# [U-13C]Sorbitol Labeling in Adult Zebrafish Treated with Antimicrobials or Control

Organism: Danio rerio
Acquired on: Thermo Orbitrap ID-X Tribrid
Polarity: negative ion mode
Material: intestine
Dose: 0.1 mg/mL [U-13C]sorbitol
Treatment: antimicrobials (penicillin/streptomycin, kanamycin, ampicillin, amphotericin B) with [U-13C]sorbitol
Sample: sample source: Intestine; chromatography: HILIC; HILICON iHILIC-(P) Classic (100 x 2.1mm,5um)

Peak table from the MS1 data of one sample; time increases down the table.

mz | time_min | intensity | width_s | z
78.959 | 18.23 | 2.7e4 | 5 | -
145.050 | 18.25 | 4.3e3 | 7 | -
120.038 | 18.27 | 1.9e4 | 7 | -
174.952 | 18.27 | 1.7e4 | 5 | -
78.959 | 18.28 | 2.6e4 | 2 | -
174.949 | 18.28 | 3.7e3 | 4 | -
120.038 | 18.32 | 1.7e4 | 8 | -
142.020 | 18.33 | 1.5e4 | 99 | -
88.004 | 18.33 | 4.4e3 | 7 | -
113.000 | 18.34 | 4.3e3 | 8 | -
174.952 | 18.35 | 1.3e4 | 7 | -
78.959 | 18.39 | 2.6e4 | 8 | -
121.031 | 18.39 | 8.2e3 | 13 | -
103.040 | 18.40 | 3.5e4 | 92 | -
125.900 | 18.41 | 4.0e4 | 4 | -
114.936 | 18.43 | 5.5e4 | 73 | -
174.952 | 18.43 | 1.2e4 | 2 | -
141.020 | 18.43 | 7.4e3 | 9 | -
174.965 | 18.46 | 4.8e3 | 8 | -
174.952 | 18.47 | 1.3e4 | 4 | -
121.031 | 18.49 | 7.2e3 | 4 | -
125.900 | 18.50 | 4.0e4 | 6 | -
78.959 | 18.50 | 2.7e4 | 10 | -
141.020 | 18.55 | 1.0e4 | 19 | -
78.959 | 18.56 | 1.8e4 | 2 | -
260.873 | 18.57 | 1.0e4 | 12 | -
414.856 | 18.57 | 7.4e3 | 14 | -
141.020 | 18.57 | 7.3e3 | 11 | -
436.838 | 18.58 | 6.4e3 | 14 | -
130.087 | 18.60 | 2.9e4 | 34 | -
240.895 | 18.60 | 5.0e3 | 11 | -
174.952 | 18.61 | 1.3e4 | 3 | -
121.032 | 18.61 | 4.9e3 | 5 | -
238.885 | 18.61 | 4.2e3 | 10 | -
125.900 | 18.62 | 3.5e4 | 3 | -
201.027 | 18.63 | 4.3e3 | 7 | -
174.952 | 18.64 | 1.3e4 | 7 | -
238.899 | 18.65 | 4.4e3 | 5 | -
278.943 | 18.67 | 4.6e3 | 5 | -
125.900 | 18.68 | 3.6e4 | 5 | -
99.007 | 18.68 | 4.7e3 | 2 | -
78.959 | 18.73 | 2.5e4 | 4 | -
141.020 | 18.73 | 9.0e3 | 13 | -
125.900 | 18.74 | 3.5e4 | 7 | -
174.952 | 18.75 | 1.2e4 | 7 | -
120.038 | 18.76 | 1.8e4 | 5 | -
101.025 | 18.78 | 5.2e3 | 3 | -
78.959 | 18.83 | 2.7e4 | 5 | -
174.952 | 18.85 | 1.2e4 | 6 | -
125.900 | 18.87 | 3.6e4 | 5 | -
121.032 | 18.87 | 6.0e3 | 8 | -
113.000 | 18.88 | 3.5e3 | 6 | -
78.959 | 18.90 | 2.5e4 | 14 | -
78.959 | 18.95 | 2.4e4 | 8 | -
121.031 | 18.97 | 9.2e3 | 17 | -
174.952 | 19.01 | 1.2e4 | 8 | -
141.020 | 19.06 | 9.4e3 | 22 | -
121.031 | 19.06 | 7.3e3 | 8 | -
99.007 | 19.07 | 6.9e3 | 4 | -
125.900 | 19.09 | 2.9e4 | 4 | -
120.038 | 19.09 | 2.0e4 | 9 | -
121.031 | 19.10 | 8.1e3 | 8 | -
111.020 | 19.10 | 3.8e3 | 7 | -
125.900 | 19.13 | 4.2e4 | 8 | -
174.952 | 19.14 | 1.5e4 | 10 | -
78.959 | 19.17 | 2.9e4 | 5 | -
125.900 | 19.24 | 4.0e4 | 4 | -
174.952 | 19.27 | 1.0e4 | 5 | -
121.031 | 19.27 | 8.6e3 | 6 | -
78.959 | 19.29 | 2.9e4 | 5 | -
120.038 | 19.30 | 2.2e4 | 5 | 1
125.900 | 19.33 | 4.4e4 | 5 | -
174.952 | 19.34 | 1.2e4 | 2 | -
121.031 | 19.34 | 6.2e3 | 2 | 1
120.038 | 19.35 | 1.8e4 | 3 | -
174.959 | 19.36 | 4.7e4 | 53 | -
124.041 | 19.37 | 3.6e3 | 5 | -
106.041 | 19.37 | 3.5e3 | 5 | -
78.959 | 19.38 | 2.5e4 | 5 | -
121.031 | 19.39 | 8.0e3 | 5 | -
123.902 | 19.43 | 9.8e4 | 3 | -
